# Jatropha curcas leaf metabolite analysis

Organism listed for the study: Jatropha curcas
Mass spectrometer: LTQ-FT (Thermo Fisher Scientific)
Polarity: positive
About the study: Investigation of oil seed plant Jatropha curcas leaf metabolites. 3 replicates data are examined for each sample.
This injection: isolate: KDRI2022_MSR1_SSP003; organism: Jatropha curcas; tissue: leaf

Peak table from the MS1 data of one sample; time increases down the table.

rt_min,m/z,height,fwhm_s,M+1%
6.70,308.076,1.3e4,7,-
6.70,495.129,1.2e4,5,-
6.70,256.079,7.9e3,10,-
6.70,242.087,7.8e3,5,-
6.70,328.589,7.5e3,9,-
6.70,288.067,6.4e3,15,-
6.72,615.145,1.9e4,7,-
6.72,469.087,1.4e4,9,-
6.72,407.116,1.4e4,9,-
6.72,516.134,1.1e4,7,-
6.72,404.096,1.0e4,7,-
6.72,399.097,8.3e3,10,-
6.72,807.209,7.9e3,9,-
6.72,647.135,7.8e3,10,-
6.75,324.068,6.5e3,10,-
6.75,629.124,5.5e3,8,-
6.75,324.064,5.3e3,10,-
6.75,420.091,5.1e3,10,-
6.75,439.093,3.2e3,8,-
6.78,324.573,5.2e3,10,-
6.78,540.947,4.8e3,22,-
6.81,288.069,1.8e4,18,-
6.81,242.087,1.8e4,13,-
6.81,379.039,1.7e4,7,-
6.81,439.106,1.6e4,8,-
6.81,561.098,1.5e4,8,-
6.81,529.108,1.4e4,8,-
6.81,469.354,1.3e4,12,-
6.81,436.098,1.2e4,5,-
6.81,811.920,1.1e4,46,-
6.81,247.038,1.0e4,25,-
6.81,515.083,7.3e3,10,-
6.81,304.641,6.9e3,71,62
6.81,380.029,6.5e3,31,-
6.81,513.086,5.7e3,10,-
6.81,288.063,5.6e3,11,-
6.81,501.077,5.2e3,11,-
6.81,247.044,4.8e3,24,-
6.81,242.083,4.1e3,12,-
6.83,340.066,1.6e4,12,46
6.83,608.268,7.1e3,46,-
6.83,575.077,6.5e3,8,-
6.83,612.209,5.2e3,15,-
6.83,610.212,5.2e3,8,-
6.83,304.634,5.1e3,36,-
6.83,545.067,4.6e3,8,-
6.83,311.001,4.5e3,17,-
6.83,382.029,4.3e3,13,-
6.83,269.066,3.7e3,7,-
6.83,340.058,3.3e3,13,-
6.83,379.029,3.1e3,22,-
6.86,746.315,1.3e4,8,27
6.86,311.995,1.1e4,34,-
6.86,746.293,1.0e4,8,49
6.86,577.057,5.9e3,15,-
6.86,405.459,3.2e3,25,-
6.86,264.547,2.8e3,8,-
6.89,236.184,8.8e3,32,-
6.89,247.041,8.3e3,23,-
6.89,471.081,7.0e3,15,-
6.89,471.090,6.1e3,13,-
6.89,356.052,4.0e3,10,-
6.89,539.546,3.2e3,19,-
6.89,553.929,3.0e3,14,-
6.92,359.754,4.0e3,36,-
6.92,539.599,3.9e3,23,-
6.92,1119.649,2.9e3,19,-
6.94,515.056,4.9e3,15,-
6.94,350.039,3.8e3,10,-
6.97,768.311,7.5e3,9,-
6.97,553.596,6.5e3,20,-
6.97,332.029,3.5e3,12,-
6.97,304.636,3.4e3,7,-
7.00,264.547,6.3e3,9,-
7.00,350.040,4.9e3,15,-
7.00,381.036,3.8e3,12,-
7.00,855.317,3.7e3,17,-
7.00,356.562,3.6e3,14,-
7.00,405.455,2.8e3,7,-
7.06,288.069,9.1e3,12,-
7.06,540.612,7.1e3,42,-
7.06,311.001,3.2e3,12,-
7.11,1123.648,5.8e3,49,-
7.17,271.188,2.0e4,24,23
7.17,335.095,3.7e3,10,-
7.20,266.233,7.9e3,46,-
7.20,294.264,6.6e3,30,-
7.20,305.142,4.7e3,39,-
7.20,405.207,3.6e3,36,-
7.23,381.036,6.0e3,10,-
7.23,309.004,4.8e3,16,-
7.29,570.827,2.7e3,24,-
7.32,662.185,3.0e3,14,-
7.34,662.214,1.9e4,14,22
7.34,667.170,1.4e4,15,21
7.34,624.235,6.8e3,7,-
7.34,629.191,5.4e3,9,-
7.34,304.634,5.4e3,10,-
7.34,662.204,3.1e3,15,-
7.37,311.995,1.1e4,13,-
7.37,304.641,7.3e3,34,-
7.37,631.263,6.9e3,21,-
7.37,491.336,4.6e3,22,-
7.37,1126.690,3.5e3,30,-
7.40,271.188,2.0e4,28,-
7.40,405.208,4.0e3,30,-
7.40,208.039,3.6e3,17,-
7.40,405.458,3.4e3,18,-
7.43,553.262,8.9e3,34,-
7.43,309.004,4.7e3,12,-
7.43,271.183,4.3e3,144,-
7.43,607.241,3.0e3,78,-
7.46,469.354,1.8e4,22,31
7.46,294.264,6.9e3,29,-
7.46,304.634,5.7e3,6,-
7.46,345.079,4.4e3,8,-
7.49,380.022,1.0e4,29,-
7.49,266.233,7.9e3,6,-
7.49,753.067,6.7e3,32,-
7.49,755.064,5.5e3,30,-
7.49,305.136,4.4e3,76,-
7.49,540.947,4.2e3,30,67
7.49,751.070,4.0e3,13,-
7.49,236.180,3.4e3,28,-
7.54,328.979,5.2e3,6,-
7.54,313.014,3.4e3,6,-
7.57,441.006,4.5e3,20,-
7.57,539.593,3.0e3,42,-
7.59,811.903,3.4e3,34,-
7.62,311.995,1.2e4,58,-
7.62,307.994,1.1e4,150,-
7.62,236.185,8.0e3,10,-
7.62,306.995,3.7e3,13,-
7.62,356.978,3.5e3,18,-
7.62,313.014,3.4e3,12,-
7.65,463.001,2.0e4,18,-
7.65,306.997,2.0e4,22,-
7.65,376.035,1.9e4,89,-
7.65,379.039,1.9e4,30,-
7.65,348.024,1.7e4,22,-
7.65,619.005,1.5e4,20,-
7.65,249.207,1.1e4,8,25
7.65,309.991,8.2e3,118,-
7.65,304.641,7.7e3,28,-
7.65,334.996,7.5e3,16,-
7.65,612.209,5.9e3,27,-
7.65,610.212,5.4e3,45,-
7.65,328.979,5.2e3,7,-
7.65,469.018,5.2e3,18,-
7.65,441.014,4.4e3,23,-
7.65,405.196,4.3e3,42,43
7.65,641.272,4.0e3,16,-
7.65,462.986,3.8e3,12,-
7.65,747.009,3.6e3,17,-
7.65,311.988,3.6e3,59,-
7.65,822.912,3.4e3,8,-
7.65,626.279,3.3e3,102,-
7.65,405.459,3.2e3,32,-
7.65,462.995,3.0e3,23,-
7.65,618.980,2.9e3,5,-
7.65,359.748,2.8e3,15,-
7.65,348.016,2.7e3,22,-
7.68,353.003,4.3e3,20,-
7.70,540.612,6.3e3,22,-
7.73,469.354,1.3e4,10,-
7.73,765.285,9.5e3,25,-
7.73,634.970,6.4e3,20,-
7.73,311.001,4.7e3,12,-
7.73,662.969,4.3e3,15,-
7.73,608.275,3.3e3,15,-
7.73,405.447,3.3e3,88,-
7.73,506.965,3.2e3,20,-
7.73,306.991,3.1e3,22,-
7.73,442.022,2.9e3,8,-
7.76,379.039,1.6e4,46,-
7.76,484.983,1.4e4,23,-
7.76,271.189,1.2e4,8,-
7.76,266.233,7.6e3,18,-
7.76,478.966,7.0e3,22,-
7.76,328.979,6.6e3,10,-
7.76,640.987,6.5e3,17,-
7.76,612.988,5.7e3,20,-
7.76,405.196,3.7e3,7,-
7.82,313.015,3.2e3,5,-
7.93,266.233,5.9e3,9,-
7.93,382.029,3.6e3,31,-
7.93,553.931,3.5e3,29,-
7.96,304.634,5.0e3,15,-
7.96,405.459,3.5e3,31,-
7.96,570.325,3.4e3,22,-
8.02,469.354,1.5e4,93,-
8.02,405.208,4.5e3,19,30
8.02,249.204,4.2e3,10,-
8.02,405.196,3.5e3,20,-
8.05,271.188,1.8e4,59,-
8.05,236.184,9.9e3,39,10
8.05,266.233,7.8e3,19,-
8.07,249.206,1.3e4,27,-
8.07,294.264,9.2e3,29,-
8.07,305.136,4.2e3,34,-
8.07,311.001,3.3e3,20,-
8.10,470.357,4.8e3,27,-
8.10,391.285,2.9e3,26,-
8.13,305.144,3.3e3,15,-
8.19,236.184,9.4e3,10,-
8.21,815.993,4.2e3,80,-
8.24,304.641,6.4e3,27,59
8.24,435.075,3.1e3,27,-
8.24,359.750,2.9e3,49,-
8.27,843.455,2.8e3,15,-
8.27,321.116,2.8e3,10,-
8.30,304.634,5.2e3,27,-
8.30,812.992,4.4e3,77,-
8.30,817.990,3.9e3,70,-
8.33,304.641,6.1e3,16,63
8.36,818.984,6.4e3,75,-
8.44,540.947,4.8e3,7,-
8.47,377.042,1.8e4,21,-
8.47,816.986,1.3e4,77,-
8.47,309.004,4.8e3,60,-
8.47,294.264,4.6e3,16,-
8.47,405.208,3.6e3,28,-
8.47,491.336,3.6e3,80,-
8.47,405.459,3.6e3,18,-
8.47,814.972,3.1e3,56,-
8.47,814.945,2.9e3,39,-
8.50,266.233,6.6e3,37,-
8.50,208.039,3.3e3,38,-
8.50,405.196,3.3e3,32,-
8.50,632.266,2.8e3,18,-
8.50,272.191,2.7e3,35,-
8.53,379.039,1.2e4,14,-
8.53,814.989,1.2e4,79,-
8.53,664.117,7.2e3,20,-
8.53,304.641,6.0e3,32,-
8.53,324.207,3.1e3,70,-
8.53,811.903,3.0e3,23,-
8.53,819.987,2.7e3,31,-
8.59,236.185,6.3e3,5,-
8.68,307.994,8.1e3,32,-
8.71,305.136,3.7e3,44,-
8.74,304.634,4.9e3,20,-
8.74,470.357,4.6e3,35,-
8.74,405.207,3.6e3,16,-
8.74,553.930,3.4e3,39,-
8.77,405.459,3.2e3,11,-
8.80,235.183,5.8e3,7,-
8.83,311.001,3.2e3,29,-
8.92,379.039,1.3e4,19,-
8.92,381.036,5.7e3,43,-
8.95,816.970,4.1e3,58,-
8.95,540.947,3.5e3,43,-
8.98,208.039,3.1e3,23,-
9.01,294.264,3.9e3,34,-
9.07,236.185,6.8e3,12,-
9.07,405.196,3.2e3,7,32
9.16,631.263,8.3e3,70,-
9.16,405.208,3.9e3,29,-
9.19,249.207,8.7e3,10,-
9.19,304.641,6.9e3,28,-
9.19,266.233,5.5e3,21,-
9.19,304.634,4.9e3,25,-
9.19,570.827,3.5e3,21,-
9.19,821.893,3.3e3,26,-
9.19,324.207,3.1e3,19,-
9.27,271.188,1.5e4,17,24
9.27,294.264,3.2e3,7,-
9.30,379.039,1.4e4,9,-
9.33,311.001,4.4e3,29,-
9.36,308.019,4.0e3,12,-
9.36,422.996,3.4e3,10,-
9.36,210.058,2.8e3,9,-
9.39,407.043,2.0e4,7,-
9.39,215.016,1.4e4,9,-
9.39,829.046,9.7e3,7,-
9.39,643.035,7.5e3,9,-
9.39,615.010,6.9e3,7,-
9.39,621.053,6.9e3,9,-
9.39,615.025,5.9e3,7,-
9.39,823.291,5.8e3,12,-
9.39,215.013,5.4e3,9,-
9.39,232.521,4.4e3,7,-
9.39,308.015,4.4e3,5,-
9.39,438.981,4.1e3,9,-
9.39,215.015,4.1e3,9,-
9.39,429.021,3.4e3,7,-
9.39,256.038,2.7e3,7,-
9.41,423.008,1.8e4,7,19
9.41,429.026,1.6e4,10,18
9.41,637.018,9.4e3,9,-
9.41,304.641,5.5e3,15,-
9.41,429.013,4.6e3,9,-
9.41,851.027,4.5e3,7,-
9.41,665.016,4.1e3,9,-
9.41,402.088,3.2e3,9,-
9.41,906.931,3.1e3,9,86
9.41,407.032,2.9e3,9,-
9.44,313.035,8.3e3,12,-
9.44,753.067,7.5e3,7,-
9.44,444.990,7.1e3,10,-
9.44,755.064,6.6e3,10,-
9.44,659.000,6.1e3,10,-
9.44,612.209,5.5e3,16,-
9.44,751.070,5.3e3,9,-
9.44,652.982,4.1e3,7,-
9.44,610.212,3.9e3,26,-
9.44,318.014,2.7e3,10,-
9.47,377.042,2.1e4,16,-
9.47,379.039,1.3e4,10,-
9.50,612.291,2.9e3,16,-
9.53,271.188,1.6e4,31,-
9.53,266.233,7.5e3,29,-
9.53,304.641,7.4e3,12,-
9.53,405.208,5.3e3,16,-
9.53,294.264,5.1e3,16,-
9.53,304.634,5.0e3,22,-
9.53,540.947,3.5e3,26,-
9.53,324.207,2.8e3,26,-
9.56,405.459,3.4e3,63,-
9.59,377.042,1.5e4,7,-
9.62,208.039,2.7e3,15,-
9.71,213.018,2.8e3,27,-
9.74,820.981,3.3e3,24,-
9.74,405.447,2.8e3,42,-
9.74,391.285,2.8e3,16,-
9.77,379.039,1.3e4,16,-
9.77,553.930,4.9e3,20,-
9.77,309.004,4.0e3,50,-
9.80,307.083,3.2e3,12,-
9.80,324.207,3.1e3,9,-
9.86,491.336,3.3e3,38,-
9.89,469.354,1.6e4,67,-
9.89,381.036,6.7e3,7,-
9.89,307.083,6.4e3,14,-
9.89,304.634,5.5e3,30,-
9.89,405.208,4.6e3,46,34
9.89,382.029,4.0e3,9,-
9.89,305.136,3.8e3,29,-
9.89,294.264,3.8e3,37,-
9.89,405.196,3.5e3,60,40
9.89,405.447,3.2e3,9,-
9.92,553.596,7.5e3,34,-
9.92,540.947,5.0e3,20,-
9.92,613.160,4.0e3,18,-
9.98,208.039,3.1e3,37,-
10.04,470.357,5.1e3,98,-
10.10,305.136,3.4e3,12,-
10.13,311.995,1.0e4,46,-
10.13,307.994,1.0e4,137,-
10.19,305.136,3.3e3,5,-
10.21,311.001,4.2e3,35,-
10.21,405.459,3.1e3,32,-
10.24,553.930,3.8e3,9,-
10.24,812.421,3.2e3,43,-
10.27,309.004,4.8e3,25,-
10.30,236.184,8.5e3,23,-
10.30,249.206,6.4e3,11,-
10.30,816.942,3.6e3,90,-
10.33,812.992,5.7e3,75,-
10.36,814.989,1.5e4,235,-
10.36,553.262,9.5e3,73,-
10.36,304.641,6.9e3,39,-
10.36,304.634,5.3e3,27,-
10.36,405.196,4.1e3,23,-
10.36,305.136,3.4e3,21,-
10.36,382.029,3.2e3,31,-
10.36,553.931,2.9e3,9,-
10.39,236.185,7.6e3,7,-
10.39,814.945,3.0e3,120,-
10.42,249.206,7.8e3,12,-
10.45,815.993,6.1e3,50,-
10.45,1147.758,3.1e3,48,-
10.45,249.204,3.0e3,11,-
10.45,821.390,2.9e3,41,-
10.45,677.269,2.9e3,129,-
10.48,213.018,3.0e3,11,-
10.54,816.987,1.5e4,234,-
10.54,304.635,4.5e3,7,-
10.57,609.237,3.0e3,11,32
10.66,381.036,4.6e3,7,-
10.66,405.196,3.2e3,29,-
10.66,491.336,3.2e3,41,-
10.69,469.354,1.1e4,18,-
10.69,249.206,7.5e3,31,-
10.69,309.004,4.8e3,45,-
10.69,405.459,3.2e3,29,-
10.72,811.903,3.5e3,32,-
10.72,208.039,2.8e3,13,-
10.90,236.184,9.4e3,16,-
10.90,819.987,3.1e3,50,-
10.96,469.354,1.4e4,9,-
10.99,379.039,1.3e4,11,-
10.99,405.447,3.3e3,64,-
11.02,551.352,3.2e3,9,-
11.05,469.354,1.6e4,20,-
11.05,553.262,9.2e3,23,-
11.05,405.208,4.4e3,17,-
11.05,570.325,3.6e3,36,-
11.08,249.206,8.0e3,31,-
11.08,304.641,6.7e3,21,-
